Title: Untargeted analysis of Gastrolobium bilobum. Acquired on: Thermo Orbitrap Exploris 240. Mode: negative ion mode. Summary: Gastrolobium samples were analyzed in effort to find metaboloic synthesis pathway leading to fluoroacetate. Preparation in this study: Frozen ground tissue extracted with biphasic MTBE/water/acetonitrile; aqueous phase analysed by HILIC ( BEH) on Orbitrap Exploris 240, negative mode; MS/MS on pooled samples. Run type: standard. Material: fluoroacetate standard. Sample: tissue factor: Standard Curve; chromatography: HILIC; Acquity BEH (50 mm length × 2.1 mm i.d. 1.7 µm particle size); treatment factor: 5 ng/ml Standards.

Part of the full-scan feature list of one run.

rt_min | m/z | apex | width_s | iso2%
3.69 | 96.020 | 3.7e4 | 2 | -
3.69 | 157.931 | 2.8e4 | 3 | -
3.69 | 348.859 | 2.7e4 | 1 | -
3.69 | 419.855 | 2.6e4 | 2 | -
3.69 | 185.947 | 2.5e4 | 1 | -
3.70 | 118.016 | 2.6e4 | 1 | -
3.70 | 181.838 | 3.8e4 | 7 | -
3.70 | 128.929 | 3.6e4 | 8 | -
3.70 | 356.171 | 3.0e4 | 2 | -
3.70 | 196.922 | 2.9e4 | 8 | -
3.70 | 155.900 | 2.6e4 | 4 | -
3.70 | 147.019 | 2.6e4 | 1 | -
3.70 | 218.854 | 2.3e4 | 2 | -
3.71 | 305.216 | 2.9e4 | 2 | -
3.71 | 357.850 | 3.0e4 | 7 | -
3.71 | 388.876 | 2.9e4 | 1 | -
3.71 | 193.815 | 2.6e4 | 3 | -
3.71 | 294.831 | 3.6e4 | 9 | -
3.71 | 298.156 | 3.4e4 | 3 | -
3.71 | 223.909 | 2.5e4 | 2 | -
3.72 | 102.938 | 2.7e4 | 2 | -
3.72 | 165.895 | 3.4e4 | 8 | -
3.72 | 199.007 | 2.7e4 | 2 | -
3.72 | 396.147 | 2.6e4 | 6 | -
3.72 | 379.865 | 3.8e4 | 9 | -
3.72 | 343.835 | 2.9e4 | 5 | -
3.72 | 410.162 | 2.5e4 | 1 | -
3.72 | 157.863 | 2.5e4 | 3 | -
3.72 | 249.942 | 2.3e4 | 4 | -
3.72 | 101.941 | 2.3e4 | 1 | -
3.73 | 353.863 | 3.3e4 | 2 | -
3.73 | 359.845 | 3.2e4 | 3 | -
3.73 | 189.857 | 2.9e4 | 1 | -
3.73 | 207.051 | 2.8e4 | 6 | -
3.73 | 187.098 | 2.6e4 | 1 | -
3.73 | 145.039 | 4.0e4 | 2 | -
3.73 | 185.947 | 2.7e4 | 4 | -
3.73 | 197.890 | 2.4e4 | 2 | -
3.73 | 419.855 | 3.0e4 | 3 | -
3.73 | 203.075 | 2.5e4 | 8 | -
3.73 | 412.852 | 2.4e4 | 2 | -
3.73 | 162.893 | 2.3e4 | 2 | -
3.73 | 253.827 | 3.5e4 | 11 | -
3.73 | 242.176 | 3.1e4 | 4 | -
3.73 | 227.052 | 2.6e4 | 1 | -
3.73 | 192.856 | 2.4e4 | 2 | -
3.74 | 114.934 | 4.1e4 | 14 | -
3.74 | 267.848 | 2.8e4 | 1 | -
3.74 | 342.855 | 4.2e4 | 5 | -
3.74 | 154.869 | 3.3e4 | 10 | -
3.74 | 147.019 | 3.3e4 | 4 | -
3.74 | 243.893 | 3.3e4 | 1 | -
3.74 | 316.921 | 3.2e4 | 9 | -
3.74 | 360.881 | 4.0e4 | 10 | -
3.74 | 399.844 | 2.8e4 | 3 | -
3.74 | 112.015 | 2.5e4 | 1 | -
3.74 | 244.849 | 2.6e4 | 1 | -
3.75 | 128.929 | 3.2e4 | 2 | -
3.75 | 130.940 | 4.4e4 | 2 | -
3.75 | 357.878 | 2.5e4 | 2 | -
3.75 | 197.852 | 2.4e4 | 3 | -
3.76 | 316.948 | 2.9e4 | 2 | -
3.76 | 535.793 | 2.7e4 | 1 | -
3.77 | 186.906 | 3.5e4 | 7 | -
3.77 | 356.171 | 3.4e4 | 2 | -
3.77 | 383.190 | 2.8e4 | 2 | -
3.77 | 297.870 | 2.5e4 | 1 | -
3.77 | 63.993 | 2.8e4 | 3 | -
3.78 | 119.947 | 9.4e4 | 4 | -
3.78 | 96.020 | 4.5e4 | 3 | -
3.78 | 121.039 | 3.8e4 | 2 | -
3.78 | 193.815 | 2.5e4 | 3 | -
3.79 | 325.844 | 3.3e4 | 8 | -
3.79 | 267.848 | 2.9e4 | 2 | -
3.79 | 369.858 | 2.7e4 | 1 | -
3.79 | 150.934 | 2.5e4 | 1 | -
3.79 | 203.074 | 2.9e4 | 10 | -
3.79 | 353.863 | 2.9e4 | 3 | -
